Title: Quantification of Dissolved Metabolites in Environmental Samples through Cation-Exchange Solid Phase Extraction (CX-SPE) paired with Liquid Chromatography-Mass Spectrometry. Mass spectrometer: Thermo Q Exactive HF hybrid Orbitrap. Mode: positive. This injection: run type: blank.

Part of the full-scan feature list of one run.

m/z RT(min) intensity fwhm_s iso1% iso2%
448.193 9.75 3.0e4 16 - -
194.997 9.75 2.9e4 149 - -
277.199 9.75 2.4e4 137 - -
163.075 9.75 2.3e4 139 - -
182.033 9.75 2.3e4 16 - -
140.904 9.75 2.1e4 6 - -
239.149 9.75 2.1e4 79 - -
244.118 9.75 1.9e4 14 - -
101.080 9.75 1.5e4 8 - -
212.258 9.77 4.2e4 19 - -
343.296 9.77 2.7e4 64 - -
138.907 9.77 2.3e4 9 - -
127.050 9.77 2.1e4 29 - -
226.108 9.77 2.1e4 18 - -
175.108 9.77 2.0e4 39 - -
196.866 9.77 1.6e4 6 - -
158.118 9.77 1.5e4 16 - -
351.991 9.78 7.5e4 12 - -
407.953 9.78 7.3e4 8 - -
409.950 9.78 6.1e4 9 - -
467.908 9.78 3.0e4 5 - -
428.276 9.78 3.0e4 27 - -
368.601 9.78 2.9e4 36 - -
150.128 9.78 1.9e4 32 - -
89.035 9.78 1.9e4 10 - -
308.010 9.78 1.8e4 9 - -
254.139 9.80 3.8e4 21 - -
397.580 9.80 3.1e4 9 - -
180.102 9.80 1.8e4 17 - -
88.022 9.80 1.8e4 20 - -
141.102 9.80 1.5e4 6 - -
561.083 9.82 5.7e4 13 - -
563.080 9.82 3.7e4 14 - -
398.578 9.82 3.1e4 9 - -
474.145 9.82 3.0e4 24 - -
533.102 9.82 2.1e4 6 - -
256.264 9.82 1.7e4 6 - -
427.557 9.83 2.4e4 10 - -
619.041 9.83 2.3e4 9 - -
113.046 9.83 2.0e4 66 - -
121.076 9.85 2.0e4 185 - -
424.186 9.86 2.7e4 37 - -
124.076 9.86 2.5e4 74 - -
197.017 9.86 2.1e4 112 - -
134.118 9.86 1.9e4 22 - -
139.098 9.86 1.6e4 16 - -
369.599 9.86 1.5e4 9 - -
503.124 9.88 1.1e5 32 32 41
464.993 9.88 5.8e4 35 - -
474.269 9.88 3.3e4 55 - -
420.121 9.88 3.0e4 35 - -
141.983 9.88 2.8e4 139 - -
82.014 9.88 2.1e4 10 - -
299.160 9.88 2.0e4 31 - -
158.081 9.88 1.9e4 118 - -
354.051 9.88 1.8e4 9 - -
112.040 9.88 1.7e4 12 - -
141.066 9.88 1.7e4 18 - -
160.023 9.88 1.5e4 12 - -
412.390 9.90 6.4e4 5 - -
678.997 9.90 3.9e4 47 - -
135.055 9.90 1.5e4 17 - -
148.097 9.91 1.9e4 144 - -
229.118 9.91 1.8e4 8 - -
195.088 9.91 1.6e4 5 - -
127.073 9.93 9.8e4 41 - -
282.030 9.93 4.7e4 283 - -
106.053 9.94 4.2e4 7 - -
315.301 9.94 1.8e4 86 - -
252.138 9.94 1.5e4 7 - -
127.062 9.94 1.4e4 15 - -
107.050 9.96 2.4e4 114 - -
312.276 9.97 3.1e4 47 - -
162.113 9.97 2.2e4 27 - -
532.721 9.97 1.8e4 15 - -
128.057 9.97 1.6e4 11 - -
166.086 9.97 1.5e4 17 - -
140.057 9.99 2.9e4 92 - -
124.041 9.99 2.8e4 16 - -
151.087 9.99 2.5e4 90 - -
461.139 9.99 2.5e4 22 - -
261.121 9.99 2.1e4 65 - -
722.509 9.99 1.7e4 16 - -
238.144 10.00 1.6e4 9 - -
186.222 10.00 1.6e4 16 - -
136.022 10.02 5.3e4 29 - -
385.099 10.04 4.8e4 10 - -
129.041 10.04 3.5e4 13 - -
121.966 10.04 1.9e4 13 - -
89.108 10.04 1.5e4 19 - -
174.011 10.05 8.3e4 11 - -
369.102 10.05 2.0e4 13 - -
354.099 10.07 6.0e4 116 - -
106.053 10.07 4.2e4 6 - -
137.082 10.07 2.2e4 15 - -
116.082 10.07 2.1e4 7 - -
180.113 10.07 1.9e4 9 - -
160.108 10.07 1.9e4 6 - -
596.187 10.07 1.7e4 8 - -
67.030 10.07 1.7e4 19 - -
137.071 10.07 1.6e4 30 - -
178.108 10.07 1.5e4 4 - -
443.057 10.07 1.5e4 9 - -
105.045 10.08 9.2e4 17 - -
193.095 10.08 7.8e4 92 - -
152.029 10.08 6.8e4 10 - -
240.108 10.08 5.5e4 8 - -
721.507 10.08 4.3e4 81 - -
230.248 10.08 2.6e4 140 - -
329.280 10.08 2.5e4 118 - -
135.044 10.08 2.1e4 26 - -
398.125 10.08 2.0e4 28 - -
680.995 10.08 1.9e4 30 - -
302.306 10.08 1.7e4 34 - -
229.118 10.08 1.5e4 7 - -
171.074 10.08 1.5e4 9 - -
444.380 10.10 9.0e4 197 30 -
226.122 10.10 7.5e4 89 - -
382.130 10.10 6.3e4 195 - -
252.049 10.10 4.7e4 54 - -
381.110 10.10 3.4e4 25 - -
124.041 10.10 2.6e4 14 - -
161.092 10.10 2.1e4 52 - -
165.991 10.10 2.1e4 137 - -
275.278 10.10 1.8e4 43 - -
245.063 10.10 1.7e4 6 - -
144.102 10.12 9.8e4 97 - -
339.621 10.12 6.5e4 48 - -
146.118 10.12 4.8e4 85 - -
251.055 10.12 3.7e4 66 - -
101.035 10.12 1.9e4 12 - -
211.294 10.12 1.9e4 20 - -
412.993 10.12 1.8e4 25 - -
212.901 10.12 1.8e4 16 - -
86.097 10.12 1.7e4 6 - -
475.705 10.12 1.7e4 15 - -
157.134 10.12 1.6e4 22 - -
185.129 10.12 1.5e4 19 - -
106.053 10.13 5.0e4 6 - -
466.991 10.13 3.8e4 39 - -
406.204 10.13 3.0e4 89 - -
313.997 10.13 2.1e4 64 - -
133.063 10.15 2.5e4 6 - -
429.198 10.15 2.0e4 14 - -
164.971 10.15 1.9e4 146 - -
229.199 10.16 1.6e4 18 - -
722.510 10.18 1.9e4 27 - -
77.039 10.18 1.5e4 13 - -
413.988 10.20 1.0e5 127 - -
355.935 10.20 4.1e4 63 - -
397.974 10.20 3.2e4 36 - -
251.223 10.20 1.5e4 27 - -
139.988 10.21 6.8e4 200 - -
302.244 10.21 3.4e4 148 - -
442.275 10.21 2.8e4 48 - -
170.118 10.21 2.0e4 438 - -
250.942 10.21 1.8e4 96 - -
410.375 10.21 1.7e4 10 - -
180.102 10.21 1.7e4 19 - -
106.053 10.23 4.2e4 6 - -
372.961 10.23 1.8e4 84 - -
458.025 10.24 4.2e4 119 - -
354.337 10.24 2.3e4 8 - -
109.102 10.24 1.5e4 22 - -
186.222 10.26 1.6e4 24 - -
353.936 10.27 8.1e4 118 - -
207.018 10.27 7.2e4 186 - -
275.091 10.27 2.5e4 92 - -
233.915 10.27 2.3e4 108 - -
335.158 10.27 1.7e4 24 - -
166.086 10.27 1.4e4 11 - -
273.147 10.29 1.9e4 9 - -
200.968 10.29 1.9e4 25 - -
291.069 10.29 1.6e4 33 - -
561.209 10.29 1.5e4 5 - -
143.154 10.31 2.6e4 63 - -
92.071 10.31 2.3e4 116 - -
225.073 10.31 2.1e4 11 - -
169.002 10.31 1.6e4 17 - -
133.064 10.32 2.3e4 9 - -
506.040 10.32 1.5e4 10 - -
130.098 10.34 1.0e5 4 - -
140.082 10.34 1.0e5 6 - -
102.067 10.34 1.0e5 4 - -
154.098 10.34 6.0e4 4 - -
116.082 10.34 4.9e4 6 - -
153.114 10.34 4.8e4 4 - -
128.118 10.34 4.6e4 4 - -
139.097 10.34 4.1e4 3 - -
137.082 10.34 3.7e4 6 - -
101.108 10.34 3.7e4 7 - -
113.091 10.34 2.9e4 104 - -
141.066 10.34 2.5e4 11 - -
103.051 10.34 2.4e4 7 - -
100.040 10.34 2.4e4 105 - -
141.102 10.34 2.3e4 55 - -
160.108 10.34 2.3e4 11 - -
99.067 10.34 2.2e4 5 - -
207.124 10.34 2.2e4 41 - -
127.050 10.34 2.0e4 11 - -
